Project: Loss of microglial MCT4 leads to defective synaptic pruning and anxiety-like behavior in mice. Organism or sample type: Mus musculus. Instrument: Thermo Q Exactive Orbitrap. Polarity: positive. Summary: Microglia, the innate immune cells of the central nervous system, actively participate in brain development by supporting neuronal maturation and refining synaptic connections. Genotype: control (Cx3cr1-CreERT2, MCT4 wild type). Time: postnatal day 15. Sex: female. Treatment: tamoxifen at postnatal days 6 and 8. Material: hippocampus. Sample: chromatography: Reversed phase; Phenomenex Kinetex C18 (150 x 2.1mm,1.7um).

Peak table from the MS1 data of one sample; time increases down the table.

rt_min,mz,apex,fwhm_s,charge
1.16,152.947,1.3e5,38,-
1.16,163.491,1.1e5,5,-
1.16,104.523,9.4e4,10,-
1.16,172.019,8.5e4,33,-
1.16,180.045,8.1e4,8,-
1.16,103.037,6.9e4,9,-
1.16,231.971,5.7e4,10,-
1.16,122.097,5.1e4,13,-
1.16,132.531,4.2e4,4,-
1.16,143.959,4.0e4,4,-
1.17,104.030,3.9e5,21,-
1.17,312.943,2.9e5,11,-
1.17,220.935,2.2e5,15,-
1.17,193.974,2.0e5,6,-
1.17,304.893,1.9e5,14,-
1.17,153.139,1.8e5,6,-
1.17,186.981,1.6e5,57,-
1.17,109.524,1.5e5,18,-
1.17,255.944,1.4e5,22,-
1.17,164.930,1.3e5,25,-
1.17,288.922,9.8e4,26,-
1.17,154.486,8.2e4,7,-
1.17,314.850,7.9e4,34,-
1.17,323.888,7.8e4,36,-
1.17,180.471,7.7e4,10,-
1.17,260.011,6.9e4,5,-
1.17,119.037,5.8e4,10,-
1.17,91.505,5.7e4,27,-
1.17,125.038,5.1e4,6,-
1.17,195.138,4.8e4,52,-
1.17,148.532,4.5e4,2,-
1.17,242.873,4.2e4,7,-
1.17,172.153,4.1e4,15,-
1.17,190.979,3.9e4,12,-
1.17,225.016,3.7e4,9,-
1.17,286.855,3.5e4,2,-
1.17,155.001,3.5e4,4,-
1.17,124.087,3.0e4,4,-
1.17,155.070,2.9e4,4,-
1.17,196.017,6.0e5,7,-
1.17,271.916,5.4e5,32,-
1.17,116.002,4.6e5,55,-
1.17,148.019,3.9e5,47,-
1.17,209.946,3.2e5,15,-
1.17,138.496,3.2e5,20,-
1.17,208.040,2.8e5,8,-
1.17,171.035,2.5e5,16,-
1.17,197.001,2.0e5,55,-
1.17,158.986,1.7e5,19,-
1.17,261.917,1.7e5,10,-
1.17,247.943,1.4e5,15,-
1.17,198.001,1.2e5,38,-
1.17,188.458,9.2e4,6,-
1.17,245.945,7.4e4,18,-
1.17,101.984,6.9e4,7,-
1.17,417.847,6.5e4,7,-
1.17,140.068,6.5e4,27,-
1.17,339.861,6.1e4,6,-
1.17,77.001,6.0e4,5,-
1.17,181.015,5.2e4,14,-
1.17,181.084,5.1e4,12,-
1.17,165.983,4.9e4,6,-
1.17,264.990,4.7e4,5,-
1.17,299.914,4.6e4,9,-
1.17,275.960,4.5e4,2,-
1.17,210.050,4.4e4,13,-
1.17,164.067,4.4e4,5,-
1.17,391.284,4.3e4,18,-
1.17,300.920,4.3e4,6,-
1.17,181.029,4.2e4,12,-
1.17,226.016,4.2e4,25,-
1.17,173.079,4.0e4,6,-
1.17,168.010,3.9e4,4,-
1.17,141.051,3.7e4,4,-
1.17,269.921,3.7e4,1,-
1.17,189.980,3.2e4,3,-
1.18,367.150,2.8e5,4,1
1.18,126.972,2.0e5,52,-
1.18,154.984,1.8e5,5,-
1.18,227.983,1.3e5,21,-
1.18,217.105,8.1e4,5,-
1.18,155.013,7.3e4,15,-
1.18,195.123,6.6e4,7,-
1.18,296.971,6.6e4,6,-
1.18,153.011,5.9e4,13,-
1.18,135.992,5.3e4,20,-
1.18,106.029,4.6e4,11,-
1.18,275.935,4.4e4,6,-
1.18,135.970,4.2e4,9,-
1.18,140.991,4.1e4,3,-
1.18,329.918,3.9e4,7,-
1.18,95.044,9.1e4,11,-
1.18,156.995,4.9e4,13,-
1.18,211.132,3.8e4,2,-
1.19,130.534,9.2e4,14,-
1.19,112.520,5.5e4,17,-
1.19,200.985,4.0e4,5,-
1.19,97.040,3.5e4,3,-
1.19,90.009,2.8e5,21,-
1.19,103.032,1.2e5,19,-
1.19,101.528,7.6e4,17,-
1.19,231.084,6.7e4,5,-
1.19,174.999,6.3e4,8,-
1.19,82.019,4.5e4,7,-
1.19,179.991,4.2e4,30,-
1.19,100.112,4.0e4,2,-
1.20,110.023,1.8e5,4,-
1.20,185.024,1.6e5,15,-
1.20,90.507,1.5e5,25,-
1.20,123.049,1.3e5,13,-
1.20,112.021,9.4e4,17,-
1.20,131.534,8.1e4,24,-
1.20,127.967,5.6e4,24,-
1.20,118.032,4.1e4,7,-
1.20,194.022,3.9e4,6,-
1.20,143.107,3.5e4,5,-
1.20,171.993,5.8e5,32,-
1.20,90.977,3.8e5,15,-
1.20,111.985,2.5e5,62,-
1.20,110.016,2.3e5,7,-
1.20,207.985,1.7e5,39,-
1.20,154.996,1.4e5,5,-
1.20,182.977,1.1e5,10,-
1.20,110.025,1.1e5,5,-
1.20,226.951,1.1e5,12,-
1.20,339.904,9.7e4,12,-
1.20,162.998,9.4e4,15,-
1.20,90.523,9.2e4,12,-
1.20,73.532,6.1e4,13,-
1.20,83.064,5.6e4,7,-
1.20,197.993,5.5e4,14,-
1.20,119.025,4.6e4,12,-
1.20,124.544,4.4e4,4,-
1.20,204.919,4.3e4,14,-
1.20,249.970,3.8e4,3,-
1.20,213.185,3.3e4,8,-
1.20,109.065,3.0e4,3,-
1.21,190.993,6.1e4,20,-
1.21,277.965,5.9e4,23,-
1.21,184.990,5.3e4,5,-
1.21,157.029,5.1e4,4,-
1.21,364.915,4.6e4,5,-
1.21,380.887,4.5e4,25,-
1.21,269.921,4.2e4,5,-
1.22,111.023,6.8e4,1,-
1.22,169.009,3.5e4,3,-
1.22,224.996,3.0e4,3,-
1.23,130.492,5.0e4,14,-
1.23,94.521,3.3e4,3,-
1.24,102.038,9.8e4,6,-
1.24,167.982,4.2e4,12,-
1.24,169.998,3.4e4,9,-
1.24,96.961,1.4e5,66,-
1.24,165.983,3.5e4,3,-
1.24,137.096,3.4e4,3,-
1.25,131.049,4.6e4,9,-
1.25,212.001,3.7e4,4,-
1.26,133.975,6.3e4,3,-
1.26,111.055,2.7e4,4,-
1.26,173.117,4.3e4,10,-
1.26,118.032,3.6e4,8,-
1.26,155.001,3.5e4,4,-
1.26,117.935,3.5e4,2,-
1.26,189.980,3.1e4,5,-
1.26,100.039,3.1e4,4,-
1.26,151.076,2.9e4,5,-
1.26,227.164,2.5e4,2,-
1.27,193.989,4.8e4,47,-
1.27,300.920,3.8e4,4,-
1.27,131.979,3.6e4,1,-
1.27,141.965,3.3e4,7,-
1.27,200.991,3.1e4,3,-
1.27,110.017,1.4e5,2,-
1.27,77.001,3.6e4,2,-
1.28,260.924,5.1e4,7,-
1.28,242.100,4.0e4,4,-
1.28,141.051,3.7e4,3,-
1.28,124.087,3.3e4,4,-
1.28,157.029,3.2e4,5,-
1.28,98.961,2.6e4,3,-
1.28,70.065,2.7e4,3,-
1.30,107.529,5.0e4,24,-
1.30,227.128,3.3e4,4,-
1.30,364.915,2.8e4,4,-
1.30,110.017,1.4e5,4,-
1.30,115.029,6.5e4,2,-
1.30,120.966,6.0e4,14,-
1.30,173.117,4.5e4,24,-
1.30,123.965,3.6e4,19,-
1.30,327.881,3.5e4,4,-
1.30,125.038,3.4e4,4,-
1.31,189.477,3.5e4,2,-
1.31,187.133,3.3e4,2,-
1.31,223.523,3.0e4,3,-
1.31,127.112,3.8e4,12,-
1.31,350.849,2.8e4,2,-
1.32,131.970,4.6e4,9,-
1.32,100.014,4.5e4,28,-
1.32,117.982,3.3e4,2,-
1.32,99.044,1.3e5,58,-
1.32,144.957,9.5e4,56,-
1.32,94.065,4.3e4,16,-
1.32,157.123,3.6e4,5,-
1.32,182.962,3.4e4,9,-
1.32,243.017,2.8e4,3,-
1.33,167.977,4.5e4,26,-
1.33,106.992,3.7e4,9,-
1.33,211.169,3.0e4,3,-
1.33,208.191,6.0e4,38,-
1.33,142.978,5.0e4,30,-
1.33,131.980,4.6e4,3,-
1.33,199.133,3.7e4,3,-
1.33,158.045,2.9e4,4,-
1.34,162.008,9.3e4,27,-
1.34,269.284,4.6e4,31,-
1.34,241.216,4.3e4,39,-
1.34,184.961,4.2e4,13,-
1.34,393.018,3.7e4,6,-
1.34,230.009,3.4e4,3,-
1.34,97.534,3.4e4,2,-
1.34,129.959,3.1e4,6,-
1.35,100.033,1.7e5,49,-
1.35,142.959,1.4e5,52,-
1.35,132.978,1.2e5,53,-
1.35,134.973,1.2e5,52,-
1.35,133.975,7.1e4,4,-
1.35,155.071,4.1e4,27,-
1.35,199.169,3.8e4,29,-
1.35,109.065,3.0e4,3,-
1.35,231.971,2.9e4,2,-
1.35,116.972,8.2e4,27,-
1.35,118.968,6.8e4,31,-
1.35,214.518,3.9e4,7,-
1.35,168.964,3.5e4,2,-
1.35,125.964,3.2e4,10,-
1.35,100.039,3.2e4,7,-
1.36,148.977,3.6e5,31,-
1.36,81.015,6.6e4,23,-
1.36,115.980,4.7e4,27,-
1.36,141.965,4.3e4,5,-
1.36,260.924,3.7e4,4,-
1.36,123.044,2.9e4,2,-
1.36,138.055,2.7e4,3,-
1.36,131.049,2.5e4,3,-
1.36,73.065,1.4e5,33,-
1.36,85.065,7.6e4,61,-
1.36,136.953,7.1e4,16,-
1.36,172.953,6.8e4,17,-
1.36,154.942,5.3e4,16,-
1.36,107.951,3.9e4,14,-
1.36,223.523,3.7e4,4,-
1.37,307.083,1.4e5,9,2
1.37,288.942,4.4e4,9,-
1.38,90.009,1.4e5,2,-
1.38,147.990,4.5e4,12,-
1.39,157.974,2.2e5,29,-
1.39,108.958,2.2e5,23,-
1.39,236.939,1.6e5,42,-
1.39,248.901,1.2e5,28,-
1.39,117.970,5.6e4,23,-
1.39,212.001,5.2e4,22,-
1.39,125.961,4.5e4,23,-
1.39,231.971,3.3e4,2,-
1.39,199.076,3.1e4,8,-
1.39,110.009,2.8e4,2,-
1.39,139.964,3.7e5,53,-
1.39,102.970,3.4e5,22,-
1.39,120.981,2.4e5,18,-
1.39,90.948,2.2e5,27,-
1.39,113.960,1.4e5,8,-
1.39,127.076,1.3e5,64,-
1.39,118.943,1.0e5,24,-
1.39,182.977,9.7e4,7,-
1.39,131.969,4.6e4,12,-
1.39,288.892,3.6e4,1,-
1.39,225.132,3.2e4,7,-
1.39,143.011,2.7e4,3,-
1.40,84.960,3.0e5,50,-
1.40,91.025,1.3e5,50,-
1.40,156.966,1.0e5,41,-
1.40,140.962,1.0e5,35,-
1.40,161.970,6.9e4,12,-
1.40,93.016,4.7e4,9,-
1.40,204.919,3.2e4,2,-
1.40,151.076,3.2e4,4,-
1.40,211.169,3.0e4,2,-
1.40,428.028,3.0e4,7,-
1.40,150.015,2.4e4,4,-
1.40,242.873,4.0e4,16,-
1.40,325.043,2.6e4,2,-
1.40,152.057,2.4e4,2,-
1.41,90.009,1.7e5,1,-
1.41,128.020,6.5e4,24,-
1.41,127.112,3.6e4,18,-
1.41,158.081,3.2e4,3,-
1.41,138.991,2.6e4,2,-
1.41,159.976,2.9e4,8,-
1.43,86.007,3.4e4,6,-
1.43,232.928,5.2e4,10,-
1.43,322.077,4.1e4,14,-
1.43,165.983,2.8e4,4,-
1.44,162.968,9.7e4,28,-
1.44,70.514,5.5e4,42,-
1.44,115.029,4.2e4,8,-
1.44,153.033,2.9e4,3,-
1.44,125.003,2.8e4,2,-
1.44,98.517,3.0e4,3,-
1.44,132.066,3.0e4,4,-
1.45,160.973,1.2e5,26,-
1.45,168.920,9.1e4,34,-
1.45,121.966,9.1e4,28,-
1.45,282.905,4.6e4,19,-
1.45,91.505,4.5e4,3,-
1.45,141.965,3.9e4,1,-
1.45,212.945,3.8e4,8,-
1.45,97.076,3.8e4,9,-
1.45,140.002,3.0e4,5,-
1.45,197.117,2.9e4,2,-
1.45,231.971,2.8e4,4,-
1.46,154.984,1.2e5,7,-
1.46,113.969,9.3e4,2,-
1.46,122.097,4.3e4,1,-
1.46,143.107,4.1e4,16,-
1.46,97.534,3.4e4,7,-
1.46,329.918,3.1e4,3,-
1.46,126.028,2.8e4,3,-
1.46,169.998,2.6e4,7,-
1.46,90.529,7.3e4,8,-
1.46,133.975,7.0e4,10,-
1.46,131.979,3.9e4,5,-
1.47,79.520,1.2e5,17,-
1.47,187.964,4.8e4,24,-
1.47,101.509,4.4e4,16,-
1.47,141.964,4.4e4,3,-
1.47,174.999,3.4e4,3,-
1.47,98.509,1.1e5,5,-
1.47,204.967,7.1e4,25,-
1.47,113.036,4.5e4,11,-
1.47,82.019,4.0e4,4,-
1.48,170.958,6.4e4,31,-
1.48,141.953,5.0e4,5,-
1.48,195.099,3.6e4,9,-
1.48,140.952,3.0e4,3,-
1.48,106.029,2.8e4,2,-
1.48,105.520,6.9e4,10,-
1.48,99.514,6.0e4,5,-
1.48,88.525,4.8e4,14,-
1.49,87.004,3.9e5,30,-
1.49,117.028,5.2e4,9,-
1.49,90.530,3.3e4,2,-
1.49,93.016,3.3e4,3,-
1.50,130.967,2.7e5,42,-
1.50,99.055,7.9e4,59,-
1.50,139.048,5.7e4,37,-
1.50,209.970,3.2e4,3,-
1.50,209.154,3.2e4,3,-
1.50,83.086,3.2e4,9,-
1.50,135.946,2.7e4,3,-
1.50,106.963,2.6e4,3,-
1.51,114.972,2.1e5,55,-
1.51,155.974,1.9e5,35,-
1.51,289.927,8.7e4,31,-
1.51,100.932,8.3e4,35,-
1.51,111.023,5.8e4,15,-
1.51,224.996,4.1e4,11,-
1.51,181.029,4.0e4,6,-
1.51,300.921,3.6e4,9,-
1.51,111.055,3.6e4,9,-
1.51,151.076,3.2e4,4,-
1.51,287.889,4.7e5,35,-
1.51,139.982,3.7e5,42,-
1.51,184.986,3.6e5,57,-
1.51,236.907,2.4e5,34,-
1.51,72.937,2.3e5,57,-
1.51,298.877,1.6e5,32,-
1.51,146.962,1.4e5,54,-
1.51,182.992,9.9e4,13,-
1.51,366.865,7.8e4,4,-
1.51,230.890,7.0e4,37,-
1.51,114.961,6.3e4,40,-
1.51,164.136,4.7e4,38,-
1.51,217.105,4.0e4,9,-
1.51,155.001,3.8e4,7,-
1.51,211.132,3.8e4,13,-
1.51,165.983,3.7e4,6,-
1.51,168.010,3.7e4,2,-
1.51,135.970,3.5e4,25,-
1.51,246.862,3.4e4,6,-
1.51,286.855,3.3e4,4,-
1.51,261.037,3.2e4,9,-
1.52,77.999,5.3e5,55,-
1.52,129.979,4.1e5,52,-
1.52,170.985,3.5e5,53,-
1.52,176.972,3.2e5,33,-
1.52,158.973,7.4e4,27,-
1.52,143.071,6.4e4,33,-
1.52,242.873,4.7e4,4,-
1.52,73.532,3.6e4,4,-
1.52,158.036,3.6e4,4,-
1.52,269.247,3.0e4,2,-
